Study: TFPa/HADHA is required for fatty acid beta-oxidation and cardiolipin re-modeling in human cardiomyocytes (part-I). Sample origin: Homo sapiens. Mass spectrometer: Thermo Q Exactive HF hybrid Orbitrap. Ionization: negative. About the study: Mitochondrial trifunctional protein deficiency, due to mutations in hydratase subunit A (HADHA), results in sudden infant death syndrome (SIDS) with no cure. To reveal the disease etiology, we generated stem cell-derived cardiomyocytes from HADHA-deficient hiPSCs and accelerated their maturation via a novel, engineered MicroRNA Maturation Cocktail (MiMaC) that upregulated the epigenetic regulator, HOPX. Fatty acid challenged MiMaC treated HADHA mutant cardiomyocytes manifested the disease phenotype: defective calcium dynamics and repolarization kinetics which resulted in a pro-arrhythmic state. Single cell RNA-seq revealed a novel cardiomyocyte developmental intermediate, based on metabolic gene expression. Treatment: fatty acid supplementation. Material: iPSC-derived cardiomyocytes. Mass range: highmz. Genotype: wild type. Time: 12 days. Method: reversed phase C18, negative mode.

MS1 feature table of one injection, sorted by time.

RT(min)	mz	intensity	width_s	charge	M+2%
7.78	1420.9409	7.7e4	6	-	-
7.80	1419.9374	8.9e4	6	-	-
7.80	1421.9442	3.8e4	6	-	-
7.91	1387.3203	6.2e4	3	1	68
7.91	1412.3410	5.8e4	3	1	-
7.91	1385.3213	3.8e4	3	1	-
7.92	1395.3502	1.9e4	3	1	-
7.95	1433.9560	1.8e4	5	1	47
7.96	1391.9022	3.6e4	7	-	-
7.97	1369.9204	1.1e5	6	1	-
7.98	1392.9057	3.4e4	6	-	-
7.98	1442.9218	3.2e4	7	-	-
7.98	1371.9273	3.8e4	6	1	-
7.99	1517.9478	9.7e4	6	1	-
7.99	1441.9165	3.7e4	7	-	-
8.01	1575.9069	2.3e4	3	-	-
8.01	1526.8962	2.2e4	4	1	-
8.02	1499.9077	4.9e4	2	1	-
8.02	1525.8914	2.6e4	4	-	-
8.02	1576.9133	2.3e4	3	-	-
8.02	1475.8765	5.1e4	4	1	73
8.03	1582.9348	2.6e4	4	-	-
8.03	1480.9045	2.2e4	4	-	-
8.03	1543.9609	1.9e4	5	-	-
8.03	1486.9084	1.8e4	5	1	-
8.03	1439.8990	3.3e4	4	-	-
8.04	1399.9470	5.6e4	5	-	-
8.05	1521.9725	1.1e5	5	1	-
8.05	1636.8920	3.8e4	4	-	-
8.05	1600.9384	2.0e4	2	-	-
8.05	1567.8987	2.0e4	3	-	-
8.05	1654.9205	1.7e4	1	-	-
8.05	1440.9057	3.3e4	6	-	-
8.05	1694.8609	1.7e4	2	-	-
8.06	1569.9390	1.3e5	4	1	-
8.06	1657.9569	9.0e4	4	-	-
8.06	1633.9077	6.3e4	3	1	62
8.06	1652.9456	6.2e4	4	1	38
8.06	1597.9353	5.9e4	4	-	-
8.06	1471.7452	5.9e4	2	-	-
